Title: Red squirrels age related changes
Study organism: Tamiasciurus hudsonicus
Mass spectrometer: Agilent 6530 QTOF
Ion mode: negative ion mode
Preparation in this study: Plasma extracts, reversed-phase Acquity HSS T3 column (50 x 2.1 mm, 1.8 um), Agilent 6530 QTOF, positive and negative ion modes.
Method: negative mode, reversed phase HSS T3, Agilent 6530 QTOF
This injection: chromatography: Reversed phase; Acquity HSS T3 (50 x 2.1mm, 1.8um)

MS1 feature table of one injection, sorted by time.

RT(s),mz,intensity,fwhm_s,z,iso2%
1365,494.390,4.5e3,5,-,-
1365,870.583,3.6e3,4,1,-
1365,542.290,3.5e3,6,-,-
1365,907.675,3.2e3,2,1,-
1365,449.326,2.7e3,6,-,-
1365,901.652,2.5e3,3,-,-
1365,409.325,2.3e3,2,-,-
1365,682.395,2.2e3,3,1,-
1365,579.420,2.2e3,5,-,-
1365,782.530,2.2e3,4,1,-
1365,110.976,2.1e3,4,-,-
1365,476.339,2.1e3,5,-,-
1365,406.302,2.0e3,2,-,-
1365,546.418,1.9e3,7,-,-
1365,353.198,1.9e3,4,-,-
1365,529.355,1.8e3,6,-,-
1365,275.167,1.7e3,4,-,-
1365,853.595,1.6e3,4,-,-
1365,975.667,1.6e3,3,1,-
1365,775.543,1.6e3,4,-,-
1365,293.180,1.6e3,7,-,-
1365,429.300,1.5e3,5,-,-
1366,483.363,1.0e4,5,1,-
1366,594.379,9.0e3,3,1,-
1366,436.124,8.0e3,3,1,72
1366,895.630,6.5e3,3,1,58
1366,191.860,6.1e3,3,-,-
1366,466.164,6.0e3,4,1,-
1366,920.646,5.7e3,3,1,48
1366,883.675,5.5e3,3,1,-
1366,459.297,5.2e3,4,-,-
1366,650.448,5.2e3,3,-,-
1366,658.392,4.9e3,4,1,-
1366,215.033,4.9e3,3,-,-
1366,551.400,4.8e3,3,1,-
1366,553.408,4.7e3,5,-,-
1366,661.401,4.0e3,4,1,70
1366,396.142,3.9e3,3,-,-
1366,455.325,3.5e3,3,-,-
1366,117.929,3.3e3,4,-,-
1366,411.314,2.9e3,4,-,-
1366,505.357,2.8e3,5,-,-
1366,541.393,2.7e3,4,-,-
1366,118.926,2.7e3,3,-,-
1366,179.056,2.6e3,5,-,-
1366,951.661,2.5e3,3,-,-
1366,497.361,2.4e3,5,-,-
1366,195.852,2.3e3,3,-,-
1366,525.396,2.2e3,5,-,-
1366,567.431,1.9e3,3,-,-
1366,566.436,1.9e3,3,-,-
1366,645.424,1.9e3,3,-,-
1366,217.032,1.8e3,3,-,-
1366,397.227,1.8e3,6,-,-
1366,603.425,1.8e3,4,-,-
1366,623.452,1.8e3,7,-,-
1366,550.407,1.7e3,5,-,-
1366,197.808,1.7e3,3,-,-
1366,503.341,1.7e3,3,-,-
1366,585.397,1.6e3,4,-,-
1366,452.344,1.6e3,6,-,-
1366,947.635,1.6e3,3,-,-
1366,807.518,1.5e3,5,-,-
1366,923.633,1.4e3,2,-,-
1366,888.563,1.4e3,9,-,-
1366,415.209,8.5e3,4,1,-
1366,442.152,4.7e3,3,-,-
1366,700.398,4.6e3,4,1,31
1366,153.868,3.5e3,4,-,-
1366,877.656,3.4e3,4,1,-
1366,717.440,3.2e3,4,-,-
1366,506.340,2.8e3,3,-,-
1366,132.938,2.8e3,8,-,-
1366,155.866,2.5e3,4,-,-
1366,640.409,2.3e3,3,-,-
1366,408.162,2.1e3,5,-,-
1366,738.376,2.0e3,3,-,-
1366,131.047,2.0e3,6,-,-
1366,750.396,1.9e3,5,-,-
1366,488.159,1.8e3,3,-,-
1366,502.170,1.8e3,3,-,-
1366,457.144,1.6e3,4,-,-
1366,732.434,1.6e3,5,-,-
1366,596.491,1.6e3,5,-,-
1366,615.449,1.4e3,4,-,-
1367,545.414,3.6e3,7,-,-
1367,405.175,3.2e3,3,-,-
1367,694.429,3.1e3,4,-,-
1367,473.323,2.7e3,3,-,-
1367,695.431,2.5e3,3,1,-
1367,414.130,2.5e3,3,-,-
1367,447.333,2.2e3,4,-,-
1367,676.399,1.9e3,4,-,-
1367,698.622,1.6e3,7,-,-
1367,963.628,1.5e3,2,-,-
1367,409.186,2.9e3,5,-,-
1367,746.451,1.8e3,3,-,-
1367,573.389,1.7e3,5,-,-
1367,407.112,1.7e3,5,-,-
1367,503.330,1.5e3,3,-,-
1368,399.327,6.1e3,3,-,-
1368,450.172,3.3e3,3,-,-
1368,483.197,1.7e3,3,-,-
1368,431.194,2.4e3,8,-,-
1368,335.222,2.2e3,2,-,-
1368,367.157,2.1e3,2,-,-
1368,599.501,1.7e3,2,-,-
1368,451.168,1.7e3,6,-,-
1369,555.407,2.0e3,4,-,-
1369,174.956,1.6e3,4,-,-
1369,552.368,7.6e3,3,-,-
1369,450.165,3.5e3,4,-,-
1369,522.273,1.6e3,4,-,-
1370,448.152,3.0e3,4,-,-
1370,398.236,2.2e3,5,-,-
1370,382.180,1.8e3,3,-,-
1370,565.268,1.6e3,3,-,-
1370,477.179,1.5e3,3,-,-
1370,582.380,3.5e3,2,-,-
1370,640.359,3.2e3,3,1,-
1370,300.262,2.9e3,4,-,-
1370,508.275,2.3e3,3,-,-
1370,634.347,2.1e3,3,-,-
1371,513.414,8.0e3,2,-,-
1371,659.329,1.9e3,3,-,-
1371,547.270,1.9e3,3,-,-
1371,545.259,4.7e3,4,1,-
1371,564.239,4.1e3,6,-,-
1372,528.259,4.3e3,5,-,-
1372,620.345,4.1e3,6,1,-
1372,586.263,3.3e3,3,-,-
1372,622.359,3.2e3,9,-,-
1372,136.892,3.1e3,54,-,-
1372,572.275,2.7e3,5,-,-
1372,656.326,2.5e3,3,-,-
1372,566.252,2.5e3,3,-,-
1372,658.332,2.3e3,6,-,-
1372,913.652,1.8e3,5,-,-
1372,626.312,1.7e3,6,-,-
1372,548.278,1.6e3,3,-,-
1372,368.246,9.8e3,4,-,-
1372,475.354,9.2e3,3,1,61
1372,553.415,7.1e3,3,-,-
1372,379.272,4.1e3,6,-,-
1372,851.603,3.7e3,3,1,-
1372,501.339,3.4e3,5,1,-
1372,873.636,3.0e3,3,-,-
1372,457.315,2.7e3,11,-,-
1372,634.356,2.5e3,5,-,-
1372,413.327,2.3e3,5,-,-
1372,850.602,2.1e3,2,-,-
1373,343.223,9.8e3,3,1,-
1373,563.430,9.6e3,4,1,-
1373,479.371,8.2e3,4,-,-
1373,409.332,8.1e3,4,1,-
1373,373.236,8.1e3,3,-,-
1373,583.467,7.8e3,2,1,-
1373,497.388,7.3e3,3,1,38
1373,418.156,6.6e3,4,1,36
1373,437.329,6.3e3,3,1,-
1373,391.208,6.1e3,4,1,-
1373,397.331,6.1e3,5,1,-
1373,637.517,5.5e3,3,-,-
1373,442.167,5.2e3,4,1,-
1373,432.140,4.5e3,4,1,51
1373,531.370,4.4e3,11,1,-
1373,823.628,4.0e3,3,1,-
1373,277.146,3.9e3,4,-,-
1373,372.140,3.8e3,3,-,-
1373,424.148,3.8e3,4,1,-
1373,811.674,3.7e3,3,1,-
1373,764.612,3.6e3,2,-,-
1373,683.460,3.5e3,3,-,-
1373,652.535,3.5e3,3,-,-
1373,363.210,3.3e3,3,-,-
1373,395.319,3.2e3,4,-,-
1373,118.926,3.0e3,4,-,-
1373,385.186,3.0e3,4,-,-
1373,848.648,3.0e3,2,-,-
1373,455.321,2.7e3,4,-,-
1373,420.069,2.7e3,3,-,-
1373,581.441,2.7e3,5,-,-
1373,805.651,2.6e3,4,-,-
1373,747.528,2.6e3,3,-,-
1373,551.397,2.3e3,3,-,-
1373,807.510,2.2e3,4,1,-
1373,631.446,2.1e3,3,-,-
1373,685.459,2.0e3,5,-,-
1373,353.176,2.0e3,4,-,-
1373,542.287,2.0e3,2,-,-
1373,888.574,1.9e3,4,-,-
1373,726.401,1.9e3,4,-,-
1373,579.431,1.8e3,4,-,-
1373,915.660,1.8e3,4,-,-
1373,889.599,1.8e3,3,-,-
1373,371.237,1.8e3,4,-,-
1373,508.361,1.7e3,8,-,-
1373,327.242,1.6e3,4,-,-
1373,462.335,1.5e3,3,-,-
1373,806.642,1.5e3,2,-,-
1373,759.523,1.4e3,4,-,-
1373,923.649,1.4e3,4,-,-
1373,611.478,1.1e4,3,-,-
1373,416.077,8.3e3,3,1,93
1373,412.124,7.9e3,3,1,70
1373,495.400,7.3e3,4,1,-
1373,397.233,6.5e3,3,-,-
1373,215.032,5.8e3,3,-,-
1373,191.860,5.1e3,3,-,-
1373,652.403,4.6e3,4,1,-
1373,400.158,4.5e3,4,1,-
1373,605.442,4.3e3,7,1,-
1373,555.398,3.8e3,4,-,-
1373,688.434,3.6e3,3,-,-
1373,608.461,3.6e3,5,-,-
1373,549.427,3.5e3,4,-,-
1373,384.161,3.3e3,5,-,-
1373,470.349,3.3e3,2,-,-
1373,633.456,2.9e3,4,-,-
1373,645.425,2.7e3,5,-,-
1373,954.708,2.7e3,2,1,51
1373,242.176,2.6e3,2,-,-
1373,663.412,2.4e3,5,-,-
1373,669.429,2.4e3,4,-,-
1373,217.030,2.3e3,3,-,-
1373,387.205,2.2e3,3,-,-
1373,782.524,2.1e3,5,1,-
1373,745.535,2.0e3,3,-,-
1373,524.423,2.0e3,4,-,-
1373,278.151,1.9e3,2,-,-
1373,835.547,1.9e3,5,-,-
1373,879.650,1.9e3,3,-,-
1373,390.127,1.8e3,4,-,-
1373,326.191,1.7e3,4,-,-
1373,757.504,1.6e3,3,-,-
1373,504.172,1.5e3,6,-,-
1373,634.472,1.5e3,7,-,-
1373,426.164,1.4e3,3,-,-
1374,502.180,2.2e3,4,-,-
1374,269.247,2.0e3,2,-,-
1374,728.393,1.9e3,3,-,-
1374,473.256,1.8e3,7,-,-
1374,207.923,1.7e3,3,-,-
1374,586.273,4.9e3,4,1,-
1374,525.331,3.0e3,3,-,-
1374,608.305,2.0e3,4,-,-
1374,548.291,1.7e3,3,-,-
1375,550.299,4.7e3,5,-,-
1375,567.296,4.4e3,4,-,-
1375,547.295,1.8e3,4,-,-
1375,464.181,1.9e3,10,-,-
1376,530.274,2.2e3,8,-,-
1376,687.390,1.7e3,3,-,-
1376,674.388,3.7e3,3,-,-
1376,673.394,2.5e3,2,-,-
1376,612.466,1.7e3,4,-,-
1377,407.194,3.4e3,5,-,-
1377,132.940,3.0e3,5,-,-
1377,413.361,5.9e3,3,-,-
1377,191.860,5.4e3,4,-,-
1377,426.172,4.6e3,5,-,-
1377,407.348,3.7e3,5,-,-
1377,644.437,2.9e3,2,-,-
1377,588.443,2.6e3,3,-,-
1377,655.429,2.6e3,4,-,-
1377,431.333,2.4e3,5,-,-
1377,453.360,2.4e3,3,-,-
1377,707.459,2.3e3,6,-,-
1377,917.679,1.9e3,4,-,-
1377,667.508,1.7e3,6,-,-
1377,807.525,1.7e3,5,-,-
1377,969.663,1.6e3,4,1,-
1377,753.411,1.5e3,3,-,-
1377,458.333,1.4e3,3,-,-
1377,793.572,1.4e3,2,-,-
1378,438.140,9.8e3,4,1,68
1378,417.224,9.3e3,5,1,-
1378,523.433,8.4e3,4,1,-
1378,889.722,8.4e3,3,1,-
1378,901.680,8.3e3,4,1,68
1378,355.266,8.1e3,2,-,-
1378,587.463,7.4e3,3,-,-
1378,662.422,7.0e3,3,1,-
1378,468.183,6.9e3,4,1,-
1378,543.405,6.8e3,4,1,-
1378,704.432,6.3e3,4,1,30
1378,321.222,6.0e3,5,-,-
1378,215.033,5.8e3,5,-,-
1378,926.702,5.5e3,3,1,40
1378,883.706,4.9e3,4,1,-
1378,398.158,4.5e3,3,1,-
1378,665.429,4.2e3,5,1,-
1378,379.173,3.8e3,4,1,-
1378,957.710,3.5e3,4,1,-
1378,439.346,3.4e3,3,-,-
1378,583.454,3.4e3,6,-,-
1378,455.335,3.3e3,3,-,-
1378,117.929,3.2e3,4,-,-
1378,681.438,3.1e3,4,-,-
1378,721.463,3.1e3,4,-,-
1378,410.182,3.0e3,5,-,-
1378,419.336,3.0e3,3,-,-
1378,179.056,2.9e3,4,-,-
1378,610.473,2.8e3,4,-,-
1378,497.391,2.8e3,2,-,-
1378,433.236,2.6e3,4,-,-
1378,747.522,2.5e3,4,-,-
1378,323.187,2.4e3,3,-,-
1378,773.557,2.4e3,3,1,80
1378,645.446,2.3e3,2,-,-
1378,601.436,2.1e3,3,-,-
1378,940.683,2.1e3,2,1,58
1378,110.976,2.1e3,6,-,-
1378,715.450,2.1e3,3,-,-
1378,931.654,2.1e3,4,-,-
1378,551.413,1.9e3,6,-,-
1378,899.670,1.9e3,2,-,-
1378,782.534,1.7e3,5,-,-
1378,722.458,1.7e3,5,1,-
1378,460.344,1.6e3,4,-,-
1378,542.288,1.6e3,2,-,-
1378,836.539,1.5e3,5,-,-
1378,930.654,1.5e3,2,-,-
1378,411.118,1.4e3,6,-,-
1378,442.094,1.0e4,4,1,90
1378,444.172,7.9e3,5,-,-
1378,547.435,7.5e3,12,1,-
1378,193.857,6.0e3,4,-,-
1378,458.154,5.1e3,4,1,45
1378,571.433,4.3e3,4,-,-
1378,403.312,4.0e3,2,-,-
1378,446.086,3.5e3,4,-,-
1378,643.446,3.2e3,5,-,-
1378,951.692,3.2e3,4,1,41
1378,407.122,3.0e3,5,-,-
1378,680.424,2.6e3,3,-,-
1378,710.459,2.6e3,5,1,-
1378,416.144,2.5e3,5,-,-
1378,464.345,2.4e3,3,-,-
1378,379.266,2.2e3,4,-,-
1378,727.603,2.1e3,3,-,-
1378,778.512,2.0e3,3,1,-
1378,919.689,1.8e3,5,-,-
1378,480.372,1.7e3,5,-,-
1378,160.842,1.6e3,6,-,-
1378,785.530,1.6e3,3,-,-
1378,207.924,1.5e3,3,-,-
1378,812.515,1.5e3,5,-,-
1378,733.468,1.5e3,3,-,-
1379,533.387,7.5e3,5,1,-
1379,485.335,4.1e3,5,1,-
1379,446.171,3.5e3,4,-,-
1379,409.121,2.5e3,5,-,-
1379,682.420,2.1e3,5,-,-
1379,297.244,2.1e3,2,-,-
1379,555.377,2.0e3,6,-,-
1379,427.177,2.0e3,5,-,-
1379,969.675,1.5e3,5,1,81
1379,635.496,4.9e3,2,-,-
1379,752.411,2.2e3,5,-,-
1379,502.175,2.1e3,5,-,-
1380,134.894,8.1e3,33,-,-
1380,495.377,5.6e3,3,-,-
1380,399.251,3.7e3,3,-,-
1380,530.279,3.5e3,5,-,-
1380,132.940,2.5e3,4,-,-
1380,697.442,2.3e3,3,-,-
1380,696.437,2.3e3,4,-,-
1380,574.298,2.2e3,16,-,-
1380,674.397,2.1e3,5,-,-
1380,703.484,1.9e3,3,-,-
1380,740.475,1.8e3,2,-,-
1380,485.212,1.5e3,5,-,-
1380,102.936,1.5e3,19,-,-
1380,547.274,1.5e3,2,-,-
1380,450.165,3.9e3,3,1,-
1380,431.188,3.2e3,3,1,-
1380,464.183,1.7e3,6,-,-
1380,556.287,1.7e3,4,-,-
1381,487.325,4.6e3,5,-,-
1381,597.456,3.8e3,4,-,-
1381,451.356,3.7e3,3,-,-
1381,429.180,2.5e3,4,1,-
1381,410.174,2.0e3,3,-,-
1381,610.478,1.4e3,4,-,-
1382,393.289,2.5e3,5,-,-
1382,497.362,1.9e3,5,-,-
1383,337.235,2.2e3,3,-,-
1383,442.203,1.5e3,5,-,-
1383,315.255,1.4e3,3,-,-
1383,388.149,1.7e3,3,-,-
1384,421.363,4.1e3,3,1,-
1384,525.292,1.8e3,3,-,-
1384,591.304,1.6e3,7,-,-
1384,529.358,1.6e3,3,-,-
1384,544.268,1.4e3,3,-,-
1384,691.405,3.0e3,4,-,-
1384,343.241,2.5e3,3,-,-
1384,375.252,2.2e3,4,-,-
1384,426.165,2.1e3,3,-,-
